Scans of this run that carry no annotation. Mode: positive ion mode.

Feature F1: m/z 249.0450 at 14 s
83.000 60; 101.007 347; 103.007 94
111.004 60; 113.011 132; 115.006 56
119.019 705; 120.020 72; 121.016 60
129.002 592; 131.019 554; 132.021 61
137.026 152; 139.022 63; 143.019 551
144.024 74; 145.018 71; 145.031 90
147.014 999; 148.012 98; 149.013 151
149.030 263; 155.019 364; 159.014 96
161.028 364; 163.029 88; 165.023 54
167.016 52; 171.014 116; 173.029 520
175.028 95; 177.021 118; 185.027 76
189.024 135; 203.041 59; 249.046 64

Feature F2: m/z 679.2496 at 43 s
337.104 488; 338.105 95; 365.135 999
366.137 191; 367.144 46

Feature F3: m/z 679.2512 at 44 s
337.105 589; 338.105 103; 365.135 999
366.138 279; 369.121 25

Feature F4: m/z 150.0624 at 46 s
77.040 213; 95.049 381; 96.054 62
105.035 999; 106.037 77; 150.059 43

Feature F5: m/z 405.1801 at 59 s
105.034 35; 125.093 33; 149.055 34
165.036 25; 181.051 69; 199.006 24
199.063 482; 200.066 35; 205.082 24
217.073 999; 218.075 65; 227.058 76
229.047 26; 235.085 334; 245.069 842
246.072 91; 263.080 325; 264.082 27
341.166 53

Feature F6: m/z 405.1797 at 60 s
181.050 54; 199.063 408; 200.067 41
205.040 23; 217.074 999; 218.076 55
227.058 148; 233.076 26; 235.086 413
236.076 25; 243.054 22; 245.017 27
245.069 767; 246.074 81; 263.079 317
264.086 31; 341.158 70

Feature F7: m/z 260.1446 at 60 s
107.085 53; 118.048 288; 125.096 151
127.050 118; 135.061 47; 144.062 243
144.994 52; 145.018 45; 149.058 42
151.071 85; 155.039 65; 162.082 112
165.067 40; 171.086 999; 180.090 469
181.052 53; 199.065 278; 205.039 48
217.073 318; 235.085 65

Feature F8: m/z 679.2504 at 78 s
337.105 458; 338.107 96; 339.105 26
365.135 999; 366.140 171; 367.142 36

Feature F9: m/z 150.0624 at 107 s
77.040 209; 95.049 260; 105.000 52
105.034 999; 106.040 156

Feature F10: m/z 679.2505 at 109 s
337.105 500; 338.107 131; 339.108 21
365.136 999; 366.137 184; 367.145 38
622.025 29

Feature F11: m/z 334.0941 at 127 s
105.033 285; 149.059 999; 150.062 113
215.020 23

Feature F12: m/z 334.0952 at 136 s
105.034 266; 106.037 20; 137.060 38
149.059 999; 150.063 137; 167.071 28

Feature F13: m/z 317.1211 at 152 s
105.033 337; 106.037 31; 137.058 29
139.074 22; 149.059 999; 150.062 97
151.069 22; 152.046 39; 166.063 23
167.068 74; 178.061 99; 179.032 36
181.084 37; 182.056 205; 183.062 37
185.080 21; 192.076 29; 194.056 170
195.060 38; 197.079 191; 204.079 22
209.079 82; 219.066 25; 220.070 27
235.095 28; 263.089 35

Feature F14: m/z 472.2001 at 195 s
158.082 69; 171.091 52; 229.071 40
231.102 27; 233.076 38; 245.042 29
247.083 71; 251.125 55; 261.105 48
265.103 29; 265.138 75; 266.144 29
267.152 49; 275.076 50; 390.224 85
391.229 28; 408.244 54; 426.192 37
427.199 35; 454.127 37; 454.189 440
455.191 106; 456.184 37; 469.201 34
469.237 44; 470.186 28; 472.199 999

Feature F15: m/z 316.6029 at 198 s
105.033 422; 106.038 29; 149.058 999
150.062 107; 159.081 29; 167.071 29
249.113 39

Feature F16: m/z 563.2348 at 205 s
227.057 37; 245.068 141; 247.091 27
261.040 29; 263.078 219; 267.155 63
281.090 23; 299.092 23; 301.094 375
302.097 51; 317.066 27; 319.105 999
320.108 120; 321.109 25; 563.233 73

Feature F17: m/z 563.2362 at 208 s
167.064 34; 223.132 23; 245.068 125
246.072 34; 247.091 80; 248.094 33
261.040 49; 261.116 23; 262.043 26
263.078 147; 267.115 26; 267.156 263
268.158 28; 281.090 31; 285.123 68
291.114 43; 295.155 30; 299.056 39
299.091 24; 301.095 322; 301.130 63
302.102 37; 305.133 32; 307.153 83
317.066 64; 319.104 999; 320.110 145
321.126 125; 321.168 50; 323.149 78
335.151 32; 337.104 144; 337.155 30
339.125 24; 393.184 57; 563.231 81

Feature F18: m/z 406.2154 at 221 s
89.060 88; 99.046 66; 105.033 71
133.087 109; 149.057 195; 177.108 73
207.104 58; 215.022 79; 225.056 85
230.068 123; 233.075 191; 257.042 108
267.055 70; 282.080 73; 285.062 134
381.692 110; 389.198 90; 403.208 139
403.703 181; 404.205 97; 406.217 999

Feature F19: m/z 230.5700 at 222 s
77.040 43; 95.049 104; 100.990 27
105.034 971; 106.037 116; 117.000 42
119.000 34; 137.012 22; 145.016 30
149.059 559; 150.062 89; 160.991 170
163.026 75; 179.001 425; 180.004 38
181.038 32; 197.011 686; 198.014 64
202.014 21; 215.021 999; 216.025 77

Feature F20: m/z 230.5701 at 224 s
56.968 25; 77.039 54; 95.049 94
100.990 35; 105.034 897; 106.036 114
117.000 41; 119.001 26; 145.015 50
149.058 482; 150.062 104; 160.990 166
163.026 68; 179.000 363; 180.002 36
181.038 38; 197.011 676; 198.014 50
202.013 21; 215.021 999; 216.024 83
217.024 21

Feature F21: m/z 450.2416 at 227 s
89.060 37; 105.034 92; 133.084 84
146.039 36; 149.059 159; 163.073 44
174.077 34; 177.112 69; 215.020 51
230.062 80; 233.075 105; 239.125 36
240.107 44; 267.059 40; 277.099 67
285.062 87; 301.086 55; 447.231 346
447.732 204; 448.234 62; 450.242 999

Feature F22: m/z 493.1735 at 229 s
123.039 52; 151.037 68; 179.001 67
197.010 66; 215.023 128; 223.074 60
227.057 92; 233.078 193; 237.092 53
245.068 191; 247.089 74; 251.163 131
263.079 215; 264.085 52; 267.051 137
267.115 64; 275.084 58; 275.115 75
279.137 251; 281.136 125; 281.170 115
283.082 165; 283.151 195; 284.151 61
285.019 57; 285.059 337; 297.148 160
301.093 999; 302.096 118; 303.029 103
303.075 96; 319.103 308; 321.089 77
437.150 61; 491.231 89; 493.179 56

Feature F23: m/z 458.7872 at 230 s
89.058 105; 105.032 43; 133.086 168
137.093 46; 149.060 84; 177.110 106
221.129 51; 229.079 42; 233.075 999
234.078 84; 245.071 50; 247.081 49
249.066 46; 249.144 218; 251.120 47
251.160 74; 261.092 47; 334.098 43
428.218 47; 457.237 52

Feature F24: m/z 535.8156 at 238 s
89.060 505; 124.086 99; 133.085 999
144.077 495; 146.101 95; 149.055 105
166.087 209; 175.101 93; 177.112 590
188.105 185; 191.140 103; 193.156 127
211.173 142; 221.139 238; 233.078 211
277.096 248; 297.039 118; 309.169 102
317.089 144; 325.156 124; 333.065 240
337.105 280; 365.139 93; 475.231 131
477.234 239; 533.274 379

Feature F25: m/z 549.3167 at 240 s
89.060 116; 133.085 104; 144.077 24
177.108 35; 233.076 156; 267.157 20
337.102 999; 337.159 26; 338.107 199
365.138 76

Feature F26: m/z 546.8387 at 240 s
89.059 70; 102.067 24; 133.085 125
177.111 68; 233.076 131; 249.148 24
335.181 50; 337.033 41; 337.103 999
337.155 24; 338.106 215

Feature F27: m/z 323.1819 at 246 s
95.051 34; 105.032 33; 107.085 41
109.065 38; 121.063 33; 123.042 42
123.079 36; 163.113 47; 215.019 50
215.141 32; 249.143 97; 305.174 66
306.181 34; 321.126 54; 321.166 110
323.179 999

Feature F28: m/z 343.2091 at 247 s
81.070 58; 95.047 58; 105.033 701
106.037 48; 107.086 78; 109.063 52
111.081 53; 121.099 41; 123.079 54
123.115 129; 125.057 48; 135.081 41
135.116 47; 137.096 90; 139.110 75
143.103 44; 163.075 999; 167.100 39
203.127 41; 207.105 45; 221.114 55
247.131 40; 249.153 48; 291.199 47

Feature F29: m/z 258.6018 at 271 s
77.040 22; 95.049 24; 105.033 999
106.037 80; 160.990 59; 163.074 399
164.078 45; 179.001 131; 193.015 20
197.011 195; 209.068 21; 211.027 22
215.021 322; 216.024 26

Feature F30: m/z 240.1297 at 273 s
77.040 31; 95.049 44; 105.033 999
106.036 106; 163.074 226; 164.077 26

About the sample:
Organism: Homo sapiens
Acquired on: maXis
Preparation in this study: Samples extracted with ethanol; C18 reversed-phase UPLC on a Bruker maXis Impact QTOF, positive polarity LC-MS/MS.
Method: C18 RP-UPLC maXis Impact positive mode
Clinical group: healthy late preterm infant
Material: skin swab
Tags: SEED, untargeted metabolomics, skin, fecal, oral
